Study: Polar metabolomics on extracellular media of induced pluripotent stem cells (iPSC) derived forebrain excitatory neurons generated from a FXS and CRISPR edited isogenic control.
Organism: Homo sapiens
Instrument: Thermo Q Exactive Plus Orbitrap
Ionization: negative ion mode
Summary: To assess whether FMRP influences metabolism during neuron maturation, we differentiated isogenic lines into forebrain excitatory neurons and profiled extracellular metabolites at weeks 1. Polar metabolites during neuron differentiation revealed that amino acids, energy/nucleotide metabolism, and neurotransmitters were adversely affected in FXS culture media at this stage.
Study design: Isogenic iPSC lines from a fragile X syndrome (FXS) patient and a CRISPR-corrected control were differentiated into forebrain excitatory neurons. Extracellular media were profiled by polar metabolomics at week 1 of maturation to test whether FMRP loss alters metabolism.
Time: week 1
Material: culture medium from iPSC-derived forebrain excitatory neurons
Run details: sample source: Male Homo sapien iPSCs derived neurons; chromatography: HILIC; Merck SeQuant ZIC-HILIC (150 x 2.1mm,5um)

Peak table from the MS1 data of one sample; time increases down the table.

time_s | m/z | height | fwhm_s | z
84 | 171.102 | 5.0e4 | 23 | -
84 | 220.101 | 4.4e4 | 16 | -
84 | 126.055 | 4.1e4 | 6 | -
84 | 91.012 | 3.9e4 | 6 | -
84 | 211.081 | 3.8e4 | 7 | -
85 | 117.020 | 2.4e5 | 9 | -
85 | 214.092 | 4.8e4 | 12 | -
85 | 154.025 | 4.8e4 | 7 | -
85 | 158.081 | 4.5e4 | 7 | -
85 | 151.039 | 3.6e4 | 9 | -
85 | 185.154 | 3.3e4 | 6 | -
87 | 112.984 | 4.7e4 | 15 | -
87 | 163.025 | 4.3e4 | 12 | -
87 | 219.052 | 4.1e4 | 9 | -
87 | 234.063 | 3.7e4 | 4 | -
87 | 164.890 | 3.5e4 | 6 | -
88 | 71.012 | 4.8e4 | 16 | -
91 | 214.109 | 9.0e4 | 38 | -
91 | 103.029 | 6.4e4 | 57 | -
91 | 211.097 | 5.6e4 | 93 | -
91 | 197.046 | 4.4e4 | 22 | -
91 | 165.018 | 4.3e4 | 9 | -
91 | 144.043 | 3.9e4 | 10 | -
92 | 117.020 | 2.6e5 | 7 | -
92 | 106.044 | 9.8e4 | 23 | -
92 | 192.077 | 6.7e4 | 16 | -
92 | 171.030 | 6.6e4 | 17 | -
92 | 142.050 | 6.0e4 | 115 | -
92 | 216.052 | 5.9e4 | 28 | -
92 | 206.068 | 5.8e4 | 9 | -
92 | 174.030 | 5.8e4 | 26 | -
92 | 85.039 | 5.7e4 | 26 | -
92 | 182.056 | 5.4e4 | 22 | -
92 | 124.039 | 5.3e4 | 39 | -
92 | 221.068 | 5.3e4 | 10 | -
92 | 163.070 | 5.0e4 | 80 | -
92 | 148.087 | 4.7e4 | 6 | -
92 | 168.077 | 4.7e4 | 25 | -
92 | 125.054 | 4.7e4 | 22 | -
92 | 106.075 | 4.3e4 | 7 | -
